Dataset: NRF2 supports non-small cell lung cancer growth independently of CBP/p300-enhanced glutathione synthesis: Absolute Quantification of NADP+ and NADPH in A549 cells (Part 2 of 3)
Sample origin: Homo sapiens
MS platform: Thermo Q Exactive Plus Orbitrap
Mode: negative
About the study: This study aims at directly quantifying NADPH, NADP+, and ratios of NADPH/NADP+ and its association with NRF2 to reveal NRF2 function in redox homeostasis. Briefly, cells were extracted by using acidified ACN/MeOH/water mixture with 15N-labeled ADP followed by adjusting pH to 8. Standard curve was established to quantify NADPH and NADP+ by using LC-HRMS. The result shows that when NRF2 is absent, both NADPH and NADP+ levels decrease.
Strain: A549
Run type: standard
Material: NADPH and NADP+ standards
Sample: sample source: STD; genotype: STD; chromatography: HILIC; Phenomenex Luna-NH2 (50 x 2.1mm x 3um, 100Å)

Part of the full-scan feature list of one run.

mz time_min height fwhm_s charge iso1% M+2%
211.134 0.43 3.1e4 3 - - -
135.971 0.43 1.1e6 4 - - -
165.041 0.43 8.0e5 5 - - -
445.186 0.43 1.3e5 4 - - -
242.039 0.43 8.1e4 3 - - -
301.060 0.43 6.6e4 4 - - -
217.027 0.43 6.4e4 3 - - -
206.997 0.43 5.4e4 2 - - -
151.007 0.43 5.4e4 6 - - -
421.155 0.43 4.2e4 4 - - -
160.008 0.43 4.2e4 4 - - -
129.006 0.43 3.7e4 5 - - -
191.035 0.43 3.7e4 13 - - -
167.021 0.43 3.7e4 4 - - -
365.267 0.43 2.8e4 3 - - -
177.077 0.44 1.7e5 4 - - -
203.030 0.44 5.1e4 5 - - -
603.962 0.44 3.5e4 3 - - -
73.030 0.44 5.5e5 5 - - -
172.080 0.44 4.2e5 4 - - -
166.041 0.44 1.1e5 5 - - -
115.040 0.44 1.1e5 13 - - -
157.054 0.44 8.0e4 2 - - -
221.155 0.44 7.8e4 6 - - -
74.989 0.44 7.5e4 5 - - -
71.043 0.44 5.1e4 2 - - -
446.203 0.44 4.7e4 4 - - -
129.020 0.44 3.2e4 3 - - -
191.108 0.44 2.6e4 2 - - -
76.970 0.45 3.2e5 2 - - -
310.902 0.45 6.4e4 6 - - -
226.096 0.45 5.6e4 3 - - -
313.931 0.45 5.1e4 5 - - -
216.972 0.45 3.1e4 2 - - -
287.151 0.45 3.9e4 6 - - -
477.177 0.45 3.6e4 2 - - -
256.989 0.45 3.0e4 3 - - -
155.947 0.46 7.1e5 15 - - -
225.092 0.46 3.8e5 3 - - -
149.001 0.46 2.6e5 4 - - -
199.107 0.46 4.8e4 7 - - -
469.029 0.46 4.4e4 6 - - -
269.248 0.46 2.8e4 2 - - -
184.088 0.47 1.3e5 8 - - -
227.041 0.47 1.2e5 5 - - -
242.166 0.47 1.0e5 9 - - -
225.016 0.47 8.2e4 6 - - -
254.166 0.47 5.1e4 9 - - -
277.130 0.47 5.0e4 5 - - -
336.898 0.47 3.9e4 4 - - -
211.099 0.47 3.8e4 4 - - -
112.041 0.47 3.4e4 2 - - -
187.101 0.47 3.2e4 6 - - -
185.118 0.47 3.0e4 5 - - -
105.961 0.47 2.6e4 4 - - -
158.068 0.47 2.6e4 5 - - -
239.033 0.47 1.3e6 4 1 8 -
129.046 0.47 9.2e4 4 - - -
242.007 0.47 7.2e4 3 - - -
78.959 0.47 5.5e4 3 - - -
133.078 0.47 4.9e4 5 - - -
241.171 0.47 3.9e4 10 - - -
150.989 0.47 2.8e4 3 - - -
226.135 0.48 5.1e5 15 1 16 -
268.182 0.48 3.9e5 5 1 16 -
233.155 0.48 1.9e5 3 - - -
151.040 0.48 1.8e5 3 - - -
157.054 0.48 1.4e5 5 - - -
214.988 0.48 1.1e5 3 - - -
224.119 0.48 1.0e5 6 - - -
252.151 0.48 5.7e4 4 - - -
285.047 0.48 4.3e4 10 - - -
509.022 0.48 3.8e4 4 - - -
304.141 0.48 3.6e4 3 - - -
114.934 0.48 3.2e4 2 - - -
98.025 0.48 3.0e4 5 - - -
173.086 0.49 1.1e6 61 1 11 -
116.929 0.49 6.5e5 4 - - -
76.970 0.49 3.6e5 1 - - -
168.963 0.49 3.4e5 5 - - -
198.104 0.49 3.1e5 55 - - -
99.926 0.49 2.6e5 6 - - -
228.151 0.49 2.4e5 9 1 18 -
301.167 0.49 2.4e5 8 - - -
157.065 0.49 2.2e5 20 - - -
158.073 0.49 1.3e5 5 - - -
176.895 0.49 1.3e5 8 - - -
235.084 0.49 1.3e5 6 - - -
60.020 0.49 1.1e5 4 - - -
286.912 0.49 1.0e5 8 - - -
368.977 0.49 8.8e4 3 - - -
201.117 0.49 8.7e4 9 - - -
215.132 0.49 6.9e4 5 - - -
240.151 0.49 5.7e4 10 - - -
247.041 0.49 5.6e4 6 - - -
381.113 0.49 5.2e4 2 - - -
192.911 0.49 4.4e4 8 - - -
214.969 0.49 3.9e4 6 - - -
179.012 0.49 3.7e4 3 - - -
144.976 0.49 3.3e4 4 - - -
100.934 0.49 4.5e5 4 - - -
235.182 0.49 3.8e5 5 1 17 -
105.046 0.49 3.3e5 6 - - -
186.974 0.49 2.4e5 4 - - -
131.062 0.49 2.2e5 9 - - -
297.135 0.49 2.0e5 3 1 21 -
357.156 0.49 1.6e5 3 1 20 -
130.944 0.49 1.1e5 3 - - -
212.120 0.49 1.1e5 9 - - -
115.921 0.49 8.3e4 3 - - -
286.974 0.49 7.9e4 2 - - -
101.934 0.49 7.0e4 3 - - -
237.150 0.49 5.0e4 3 - - -
246.994 0.49 4.4e4 5 - - -
236.166 0.49 4.3e4 4 - - -
84.951 0.49 4.2e4 10 - - -
434.948 0.49 4.2e4 2 - - -
487.977 0.49 2.7e4 1 - - -
145.077 0.50 1.3e5 8 - - -
115.030 0.50 4.8e4 7 - - -
109.041 0.50 4.7e4 5 - - -
274.060 0.50 3.4e4 4 - - -
172.325 0.50 2.8e4 3 - - -
155.002 0.50 2.1e5 4 - - -
125.066 0.50 9.4e4 3 - - -
123.057 0.50 6.9e4 11 - - -
108.997 0.50 5.8e4 5 - - -
169.963 0.50 4.5e4 4 - - -
166.051 0.50 4.1e4 1 - - -
202.135 0.50 3.9e4 8 - - -
118.970 0.50 3.9e4 12 - - -
213.056 0.51 7.7e5 4 1 12 -
171.076 0.51 7.6e4 17 - - -
158.064 0.51 6.2e4 8 - - -
289.087 0.51 4.2e4 2 - - -
265.075 0.51 3.4e4 4 - - -
118.030 0.51 3.0e4 4 - - -
194.082 0.51 1.8e5 2 - - -
216.142 0.51 6.3e4 17 - - -
211.065 0.51 3.4e4 5 - - -
96.978 0.51 2.9e4 10 - - -
253.021 0.52 5.5e4 10 - - -
124.043 0.52 4.8e4 3 - - -
119.062 0.52 4.4e4 11 - - -
125.043 0.52 5.6e5 4 1 5 -
76.970 0.52 3.4e5 3 - - -
503.085 0.52 3.2e5 2 1 40 24
113.022 0.52 1.1e5 5 - - -
146.998 0.52 9.2e4 4 - - -
390.240 0.52 7.9e4 2 - - -
207.046 0.52 5.6e4 6 - - -
252.970 0.52 5.1e4 9 - - -
157.944 0.52 4.6e4 10 - - -
165.056 0.52 4.3e4 4 - - -
480.957 0.52 4.2e4 6 - - -
159.093 0.52 3.8e4 6 - - -
102.056 0.52 3.6e4 9 - - -
172.122 0.52 3.0e4 4 - - -
419.281 0.52 2.8e4 2 - - -
183.993 0.53 6.2e5 13 - - -
189.008 0.53 5.6e5 5 1 8 -
274.145 0.53 7.4e4 2 - - -
374.140 0.53 6.6e4 2 - - -
578.992 0.53 5.3e4 6 - - -
150.983 0.53 5.1e4 11 - - -
451.152 0.53 3.2e4 2 - - -
216.973 0.53 3.2e4 3 - - -
270.975 0.53 2.6e4 5 - - -
168.016 0.53 4.4e4 7 - - -
556.945 0.53 4.3e4 9 - - -
172.150 0.53 3.2e4 6 - - -
87.045 0.53 3.2e4 10 - - -
122.033 0.53 2.8e4 3 - - -
248.978 0.54 6.7e4 2 - - -
217.034 0.54 3.6e4 7 - - -
174.059 0.54 3.3e4 7 - - -
100.946 0.54 2.8e4 5 - - -
172.112 0.54 5.2e4 7 - - -
216.981 0.54 4.9e4 6 - - -
141.983 0.54 4.6e4 6 - - -
347.999 0.54 4.4e4 10 - - -
288.909 0.54 3.7e4 8 - - -
94.981 0.55 9.9e5 16 - - -
404.970 0.55 6.8e4 5 - - -
184.996 0.55 5.3e4 11 - - -
393.232 0.55 4.7e4 1 - - -
210.008 0.55 3.8e4 3 - - -
299.014 0.55 3.6e4 3 - - -
60.993 0.55 3.3e4 11 - - -
73.030 0.55 5.8e5 9 - - -
141.012 0.55 4.6e5 4 - - -
305.082 0.55 3.7e5 2 1 25 -
265.996 0.55 1.1e5 12 - - -
211.134 0.55 5.9e4 4 - - -
449.291 0.55 3.7e4 10 - - -
592.938 0.55 3.3e4 3 - - -
365.032 0.55 2.7e4 4 - - -
365.200 0.56 7.6e4 2 - - -
473.283 0.56 6.9e4 2 - - -
177.056 0.56 4.2e4 9 - - -
137.025 0.56 4.2e4 18 - - -
367.358 0.56 3.9e4 3 - - -
653.302 0.56 3.6e4 3 - - -
128.036 0.56 3.3e4 10 - - -
203.030 0.56 3.2e4 8 - - -
209.045 0.56 2.5e4 3 - - -
74.033 0.57 3.4e4 8 - - -
107.025 0.57 2.9e4 5 - - -
228.205 0.57 2.7e4 4 - - -
473.056 0.58 4.9e4 1 - - -
156.052 0.58 4.1e4 3 - - -
322.967 0.58 3.6e4 11 - - -
144.025 0.58 3.5e4 10 - - -
369.301 0.58 5.2e4 2 - - -
186.113 0.58 3.4e4 11 - - -
159.893 0.58 2.8e4 4 - - -
141.012 0.59 4.6e5 7 - - -
431.045 0.59 6.6e4 2 - - -
272.013 0.59 4.4e4 9 - - -
78.966 0.59 3.4e4 9 - - -
135.971 0.59 1.2e6 8 - - -
311.296 0.59 2.5e5 3 1 26 -
181.072 0.59 7.1e4 3 - - -
341.269 0.59 4.7e4 2 - - -
353.200 0.59 4.0e4 1 - - -
257.046 0.59 3.9e4 4 - - -
559.953 0.59 3.6e4 4 - - -
61.990 0.59 3.2e4 3 - - -
210.062 0.59 2.8e4 2 - - -
232.985 0.59 2.6e4 3 - - -
339.200 0.60 5.5e5 3 1 24 -
309.173 0.60 8.8e4 2 - - -
344.244 0.60 5.9e4 2 - - -
138.934 0.60 5.1e4 3 - - -
341.109 0.60 4.2e4 4 - - -
184.010 0.60 3.8e4 6 - - -
540.003 0.60 3.2e4 3 - - -
257.070 0.60 3.0e4 2 - - -
539.322 0.60 2.9e4 6 - - -
129.006 0.60 4.0e4 10 - - -
433.141 0.61 1.6e5 2 1 34 -
376.997 0.61 5.4e4 8 - - -
377.193 0.61 4.3e4 1 - - -
214.969 0.61 4.2e4 7 - - -
352.929 0.61 4.0e4 4 - - -
509.022 0.61 3.4e4 4 - - -
157.944 0.61 3.2e4 3 - - -
539.956 0.61 3.0e4 4 - - -
485.312 0.61 2.8e4 2 - - -
234.983 0.61 2.8e4 3 - - -
574.942 0.61 2.7e4 2 - - -
325.184 0.61 1.3e6 3 1 19 5
365.267 0.61 7.6e5 2 1 21 -
343.285 0.61 1.8e5 3 1 29 -
70.818 0.61 8.7e4 2 - - -
297.280 0.61 6.4e4 4 - - -
118.030 0.61 5.5e4 5 - - -
447.271 0.61 5.2e4 3 - - -
523.257 0.61 4.5e4 2 - - -
327.254 0.62 4.2e5 2 1 24 -
265.148 0.62 3.7e5 2 1 12 -
329.270 0.62 1.7e5 2 - - -
441.253 0.62 1.6e5 2 1 28 -
379.252 0.62 1.5e5 2 - - -
326.270 0.62 6.2e4 2 - - -
108.007 0.62 4.5e4 10 - - -
66.012 0.62 2.8e4 6 - - -
311.169 0.62 1.5e6 3 1 18 4
134.048 0.62 1.2e5 4 - - -
157.054 0.62 1.0e5 9 - - -
166.994 0.62 8.4e4 10 - - -
351.252 0.62 6.7e4 2 - - -
399.037 0.62 6.6e4 2 - - -
62.986 0.62 2.8e4 9 - - -
281.249 0.63 6.1e5 3 1 23 36
269.249 0.63 5.3e5 2 1 19 -
316.213 0.63 7.7e4 2 - - -
431.140 0.63 4.3e4 2 - - -
141.041 0.63 2.6e4 6 - - -
73.030 0.63 5.6e5 2 - - -
419.239 0.63 9.6e4 2 - - -
60.020 0.63 6.7e4 2 - - -
574.994 0.63 6.0e4 8 - - -
371.244 0.63 3.2e4 2 - - -
525.343 0.63 2.7e4 3 - - -
337.236 0.64 1.2e6 2 1 18 -
297.244 0.64 7.6e5 3 1 15 -
297.153 0.64 6.5e5 2 1 17 6
315.254 0.64 3.7e5 2 1 19 -
413.222 0.64 2.9e5 2 1 25 -
351.221 0.64 1.8e5 2 1 23 -
301.239 0.64 1.7e5 2 1 21 -
63.810 0.64 1.3e5 2 - - -
279.233 0.64 1.1e5 2 - - -
172.101 0.64 1.1e5 10 - - -
495.226 0.64 8.8e4 2 - - -
323.221 0.64 7.3e4 2 - - -
298.239 0.64 4.8e4 2 - - -
336.964 0.64 4.1e4 4 - - -
161.072 0.64 3.7e4 2 - - -
253.218 0.64 1.3e5 2 - - -
254.091 0.64 9.1e4 9 - - -
299.223 0.64 7.0e4 3 - - -
295.227 0.64 6.1e4 4 - - -
267.233 0.64 5.1e4 2 - - -
608.970 0.64 5.0e4 5 - - -
397.108 0.64 4.0e4 5 - - -
232.985 0.64 3.4e4 1 - - -
487.977 0.64 3.2e4 2 - - -
146.966 0.64 3.0e4 2 - - -
416.977 0.64 2.9e4 2 - - -
447.135 0.65 7.2e5 2 1 23 -
241.217 0.65 3.7e5 3 1 19 -
250.145 0.65 1.4e5 3 - - -
204.971 0.65 6.8e4 9 - - -
468.286 0.65 3.7e4 2 - - -
227.202 0.65 1.3e6 2 1 15 -
299.259 0.65 4.3e5 4 1 22 -
76.970 0.65 3.1e5 3 - - -
283.229 0.65 5.5e4 3 - - -
216.978 0.65 4.8e4 2 - - -
726.967 0.65 4.2e4 2 - - -
214.914 0.65 3.6e4 14 - - -
95.025 0.65 3.1e4 4 - - -
585.009 0.65 3.0e4 7 - - -
181.010 0.66 1.1e6 10 - - -
269.212 0.66 9.5e5 2 1 14 -
141.013 0.66 5.9e5 5 - - -
172.082 0.66 4.7e5 10 - - -
124.002 0.66 2.8e5 13 - - -
448.997 0.66 7.7e4 6 - - -
341.160 0.66 6.1e4 3 - - -
449.151 0.66 4.9e4 1 - - -
271.228 0.66 6.1e5 3 1 16 -
141.012 0.66 6.0e5 9 - - -
305.023 0.66 4.8e5 9 - - -
279.160 0.66 2.3e5 2 - - -
277.144 0.66 1.5e5 2 - - -
311.223 0.66 1.3e5 2 - - -
213.186 0.66 1.2e5 2 - - -
291.008 0.66 1.1e5 6 - - -
313.239 0.66 1.0e5 3 - - -
450.980 0.66 7.5e4 12 - - -
138.988 0.66 5.7e4 5 - - -
307.155 0.66 4.5e4 1 - - -
291.160 0.66 4.5e4 2 - - -
149.995 0.66 3.9e4 1 - - -
236.105 0.67 9.1e5 2 1 14 -
221.155 0.67 7.2e5 2 1 18 -
309.171 0.67 6.1e5 2 1 19 -
199.171 0.67 4.2e5 2 - - -
209.155 0.67 3.3e5 2 - - -
209.005 0.67 2.8e5 10 - - -
295.155 0.67 1.8e5 2 - - -
255.197 0.67 1.8e5 2 - - -
239.067 0.67 1.7e5 2 - - -
301.217 0.67 1.6e5 2 - - -
195.139 0.67 1.4e5 2 - - -
220.147 0.67 1.4e5 2 - - -
239.129 0.67 1.3e5 2 - - -
155.144 0.67 1.2e5 2 - - -
285.207 0.67 1.1e5 2 - - -
241.181 0.67 1.1e5 2 - - -
243.124 0.67 1.0e5 2 - - -
277.181 0.67 9.4e4 2 - - -
283.192 0.67 9.1e4 2 - - -
225.149 0.67 7.7e4 2 - - -
235.171 0.67 7.1e4 2 - - -
185.155 0.67 6.9e4 2 - - -
243.197 0.67 6.9e4 2 - - -
207.139 0.67 6.5e4 2 - - -
323.150 0.67 4.8e4 3 - - -
327.218 0.67 4.7e4 3 - - -
193.087 0.67 3.5e4 2 - - -
381.009 0.68 1.1e6 16 1 12 -
73.030 0.68 5.6e5 3 - - -
141.023 0.68 4.9e5 38 - - -
313.072 0.68 3.7e5 2 - - -
157.124 0.68 3.0e5 2 - - -
209.095 0.68 2.9e5 2 - - -
315.196 0.68 2.9e5 2 - - -
213.150 0.68 2.6e5 2 - - -
333.207 0.68 2.6e5 2 - - -
155.002 0.68 1.9e5 2 - - -
187.018 0.68 1.7e5 2 - - -
253.145 0.68 1.6e5 2 - - -
105.961 0.68 1.6e5 2 - - -
171.139 0.68 1.6e5 2 - - -
241.146 0.68 1.5e5 4 - - -
283.029 0.68 1.4e5 12 - - -
287.223 0.68 1.3e5 2 - - -
269.139 0.68 1.2e5 2 - - -
302.999 0.68 1.1e5 16 - - -
135.021 0.68 1.0e5 2 - - -
251.165 0.68 9.9e4 2 - - -
349.202 0.68 9.8e4 2 - - -
199.134 0.68 9.3e4 2 - - -
313.181 0.68 9.1e4 1 - - -
211.134 0.68 8.9e4 3 - - -
329.234 0.68 8.1e4 2 - - -
